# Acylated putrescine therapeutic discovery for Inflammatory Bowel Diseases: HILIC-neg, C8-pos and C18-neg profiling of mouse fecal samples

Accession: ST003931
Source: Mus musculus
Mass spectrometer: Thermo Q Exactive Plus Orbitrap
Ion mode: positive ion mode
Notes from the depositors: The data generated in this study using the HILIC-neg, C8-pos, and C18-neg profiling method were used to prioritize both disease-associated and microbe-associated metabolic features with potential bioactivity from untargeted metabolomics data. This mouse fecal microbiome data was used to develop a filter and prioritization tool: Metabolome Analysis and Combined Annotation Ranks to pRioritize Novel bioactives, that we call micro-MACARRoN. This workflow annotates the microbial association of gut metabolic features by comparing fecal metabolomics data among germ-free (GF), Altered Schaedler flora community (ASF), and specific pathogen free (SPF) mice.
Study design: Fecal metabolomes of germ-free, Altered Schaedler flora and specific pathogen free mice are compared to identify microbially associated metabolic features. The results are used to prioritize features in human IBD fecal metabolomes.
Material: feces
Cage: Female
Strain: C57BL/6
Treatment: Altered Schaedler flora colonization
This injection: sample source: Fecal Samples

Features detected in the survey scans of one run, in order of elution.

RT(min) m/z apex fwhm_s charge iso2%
7.98 876.560 3.7e5 5 1 -
7.98 658.537 1.7e6 4 1 10
7.98 745.218 1.5e6 9 - -
7.98 574.680 9.8e5 6 2 -
7.98 778.538 6.9e5 8 1 -
7.98 608.609 6.7e5 3 1 -
7.98 636.497 6.5e5 4 1 -
7.98 766.538 5.2e5 3 1 -
7.98 633.718 4.9e5 7 - -
7.98 837.943 4.8e5 7 3 -
7.98 852.618 4.1e5 7 3 -
7.98 516.143 3.4e5 4 - -
7.99 412.366 3.5e5 4 - -
7.99 746.556 3.1e5 6 - -
7.99 563.674 9.5e5 7 2 -
7.99 623.499 3.4e5 4 - -
8.00 633.217 1.0e6 8 - -
8.00 560.504 6.5e5 4 1 -
8.00 691.502 3.6e5 4 2 -
8.01 745.553 1.7e6 9 - -
8.01 632.966 8.9e5 7 - -
8.01 838.611 4.8e5 8 - -
8.01 563.423 8.4e5 7 - -
8.01 823.602 8.4e5 8 - -
8.02 621.959 7.5e5 8 2 -
8.02 745.887 1.4e6 7 1 -
8.02 611.454 9.2e5 8 - -
8.02 809.261 8.1e5 8 - -
8.02 552.667 7.0e5 9 2 -
8.02 563.924 6.9e5 7 - -
8.02 738.507 6.0e5 3 1 -
8.02 710.473 5.6e5 4 1 -
8.02 536.504 5.6e5 3 1 -
8.02 680.747 4.3e5 8 - -
8.02 680.497 4.0e5 7 - -
8.02 582.486 3.8e5 5 1 -
8.02 802.535 3.1e5 6 - -
8.03 731.212 1.4e6 9 - -
8.03 742.538 1.3e6 6 1 15
8.03 622.210 1.0e6 9 2 -
